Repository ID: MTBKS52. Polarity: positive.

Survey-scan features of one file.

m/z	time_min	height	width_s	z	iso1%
188.966	17.94	1.5e1	5	-	-
748.625	17.95	2.1e1	4	-	-
575.717	17.95	2.0e1	3	-	-
523.746	17.95	1.5e1	5	-	-
144.986	17.96	5.1e1	8	-	-
498.784	17.96	2.2e1	5	-	-
576.684	17.96	2.1e1	6	-	-
126.972	17.97	2.2e1	7	-	-
241.398	17.97	1.9e1	3	-	-
382.838	17.97	1.5e1	4	-	-
173.953	17.98	5.1e1	4	-	-
186.467	17.98	4.6e1	5	-	-
579.716	17.99	3.8e1	6	-	-
109.024	17.99	3.2e1	8	-	-
131.972	17.99	1.9e1	4	-	-
421.760	17.99	1.5e1	4	-	-
304.890	17.99	3.1e1	6	-	-
310.846	18.00	5.1e1	6	-	-
148.473	18.00	2.0e1	4	-	-
173.947	18.01	3.5e1	4	-	-
165.451	18.02	9.1e1	4	-	-
156.972	18.02	5.0e1	7	-	-
538.723	18.02	2.8e1	6	-	-
100.506	18.05	2.5e1	6	-	-
504.755	18.05	1.9e1	5	-	-
145.932	18.05	2.0e1	4	-	-
246.847	18.05	1.8e1	3	-	-
111.977	18.06	5.7e1	4	-	-
322.354	18.06	2.7e1	4	-	-
605.687	18.06	1.7e1	6	-	-
360.814	18.06	1.1e1	6	-	-
111.969	18.07	4.0e1	7	-	-
180.986	18.09	2.2e1	4	-	-
110.526	18.10	3.4e1	4	-	-
415.763	18.10	2.0e1	4	-	-
165.455	18.10	7.7e1	4	-	-
159.969	18.10	6.0e1	12	-	-
210.922	18.11	6.2e1	5	-	-
304.872	18.11	2.0e1	4	-	-
117.955	18.11	1.7e1	4	-	-
347.860	18.11	1.6e1	5	-	-
128.957	18.12	4.8e1	4	-	-
410.790	18.13	2.5e1	3	-	-
124.961	18.13	9.2e0	5	-	-
101.040	18.15	7.0e0	3	-	-
112.020	18.16	3.1e1	8	-	-
186.453	18.16	1.5e1	4	-	-
173.962	18.17	1.5e1	4	-	-
100.511	18.18	2.3e1	4	-	-
115.965	18.18	2.1e1	7	-	-
332.885	18.18	1.1e1	4	-	-
111.017	18.21	5.5e1	5	-	-
361.839	18.21	7.1e0	3	-	-
366.847	18.21	7.1e0	4	-	-
114.967	18.22	3.0e1	6	-	-
115.969	18.22	1.7e1	9	-	-
338.854	18.23	6.4e1	3	-	-
171.988	18.24	2.4e1	5	-	-
101.044	18.25	9.1e0	13	-	-
287.888	18.26	3.5e1	5	-	-
119.055	18.26	6.9e0	3	-	-
142.962	18.27	7.7e1	6	-	-
139.029	18.27	1.9e1	9	-	-
110.520	18.27	1.8e1	4	-	-
223.909	18.27	1.8e1	3	-	-
459.778	18.28	6.1e0	9	-	-
414.743	18.29	2.8e1	4	-	-
241.882	18.29	2.2e1	8	-	-
137.973	18.29	5.1e0	3	-	-
111.028	18.32	5.0e1	3	-	-
147.045	18.32	5.1e0	4	-	-
102.103	18.32	3.0e0	5	-	-
172.990	18.33	8.4e0	4	-	-
140.946	18.33	8.2e0	4	-	-
137.961	18.34	6.1e0	5	-	-
412.788	18.36	1.0e1	4	-	-
165.444	18.37	1.6e1	3	-	-
149.956	18.38	2.6e1	4	-	-
246.874	18.38	1.3e1	5	-	-
111.986	18.38	1.1e1	6	-	-
131.935	18.38	1.1e1	4	-	-
103.960	18.38	1.1e1	4	-	-
111.024	18.39	3.9e1	7	-	-
131.924	18.39	6.1e0	6	-	-
115.987	18.39	5.7e0	4	-	-
154.993	18.42	3.0e1	4	-	-
135.944	18.43	1.2e1	3	-	-
117.936	18.46	9.8e0	5	-	-
142.962	18.49	5.7e1	4	-	-
165.445	18.49	1.1e1	3	-	-
131.972	18.49	8.7e0	6	-	-
246.869	18.49	1.3e1	4	-	-
115.981	18.50	5.3e0	2	-	-
139.969	18.51	4.4e1	5	-	-
111.030	18.51	3.3e1	3	-	-
156.968	18.53	1.5e1	3	-	-
115.957	18.54	3.6e0	3	-	-
157.046	18.55	1.0e1	3	-	-
111.964	18.55	5.1e0	4	-	-
142.965	18.59	5.3e1	7	-	-
135.949	18.59	2.5e1	5	-	-
114.967	18.59	1.4e1	12	-	-
179.073	18.59	4.1e0	5	-	-
117.935	18.61	1.6e1	2	-	-
101.048	18.63	1.2e1	7	-	-
223.973	18.63	8.0e0	4	-	-
154.968	18.65	2.3e1	6	-	-
182.981	18.65	6.5e1	4	-	-
111.026	18.65	2.4e1	8	-	-
117.939	18.67	2.8e1	4	-	-
136.960	18.67	5.1e0	5	-	-
116.958	18.70	7.1e0	5	-	-
175.056	18.71	6.1e0	6	-	-
107.959	18.72	1.6e1	7	-	-
464.789	18.73	2.0e0	4	-	-
111.031	18.75	2.8e1	15	-	-
145.935	18.76	3.4e1	8	-	-
119.066	18.76	9.1e0	8	-	-
115.974	18.76	4.1e0	5	-	-
111.987	18.77	6.1e0	6	-	-
193.920	18.78	3.7e1	3	-	-
130.973	18.79	6.3e1	3	-	-
135.946	18.79	3.2e1	6	-	-
117.937	18.79	2.4e1	7	-	-
210.916	18.81	1.1e1	6	-	-
105.969	18.81	4.6e0	5	-	-
131.968	18.82	9.1e0	4	-	-
455.784	18.82	8.1e0	3	-	-
171.991	18.82	4.1e0	7	-	-
142.964	18.83	3.9e1	11	-	-
159.968	18.83	2.3e1	5	-	-
235.880	18.84	8.1e0	4	-	-
101.960	18.84	4.1e0	5	-	-
182.991	18.86	3.6e1	5	-	-
509.731	18.86	2.0e0	4	-	-
113.968	18.87	5.0e1	18	-	-
258.871	18.87	1.4e1	4	-	-
106.993	18.87	6.1e0	4	-	-
651.685	18.88	3.0e0	5	-	-
482.798	18.88	2.0e0	4	-	-
101.041	18.89	1.4e1	4	-	-
112.958	18.89	4.1e0	5	-	-
165.050	18.90	7.1e0	7	-	-
301.875	18.90	5.1e0	5	-	-
223.062	18.92	4.1e0	5	-	-
185.061	18.92	4.1e0	4	-	-
143.965	18.93	5.2e1	8	-	-
102.098	18.93	5.4e0	5	-	-
137.979	18.94	3.0e0	4	-	-
184.974	18.95	1.5e1	6	-	-
134.984	18.95	7.1e0	3	-	-
110.031	18.95	3.0e0	4	-	-
154.985	18.96	2.7e1	3	-	-
409.790	18.96	3.0e0	3	-	-
140.988	18.97	9.7e0	4	-	-
105.957	18.97	3.0e0	6	-	-
170.915	18.98	6.1e0	3	-	-
119.943	18.98	3.0e0	5	-	-
149.955	18.98	1.7e1	4	-	-
310.848	18.98	9.1e0	6	-	-
117.935	18.99	2.0e1	3	-	-
221.047	18.99	4.1e0	3	-	-
156.971	19.00	1.4e1	5	-	-
139.014	19.00	1.3e1	4	-	-
193.934	19.01	2.7e1	6	-	-
139.969	19.03	2.9e1	3	-	-
154.973	19.03	1.8e1	3	-	-
151.961	19.03	1.3e1	3	-	-
129.051	19.03	5.1e0	4	-	-
236.946	19.03	9.1e0	4	-	-
147.941	19.03	5.1e0	4	-	-
245.847	19.03	2.0e0	4	-	-
130.971	19.04	6.8e1	12	-	-
102.102	19.04	4.5e0	4	-	-
146.943	19.06	2.5e1	4	-	-
105.969	19.07	6.1e0	4	-	-
420.755	19.07	5.0e0	6	-	-
135.947	19.08	5.0e1	5	-	-
143.961	19.09	4.4e1	7	-	-
149.954	19.09	1.6e1	3	-	-
139.023	19.09	1.9e1	3	-	-
119.061	19.09	5.3e0	5	-	-
107.953	19.10	2.1e1	10	-	-
159.969	19.11	2.1e1	5	-	-
256.880	19.11	5.8e0	4	-	-
118.947	19.12	6.7e1	29	-	-
262.889	19.12	7.5e0	3	-	-
139.963	19.13	2.4e1	7	-	-
407.774	19.13	3.0e0	5	-	-
128.034	19.14	4.1e0	4	-	-
101.046	19.16	1.3e1	11	-	-
161.966	19.17	4.1e0	3	-	-
186.960	19.19	4.6e1	7	-	-
143.049	19.20	4.1e0	3	-	-
101.059	19.22	8.9e0	4	-	-
310.850	19.22	5.0e0	6	-	-
195.912	19.22	4.1e0	6	-	-
156.979	19.23	1.2e1	5	-	-
158.009	19.23	8.1e0	4	-	-
179.984	19.23	2.0e0	5	-	-
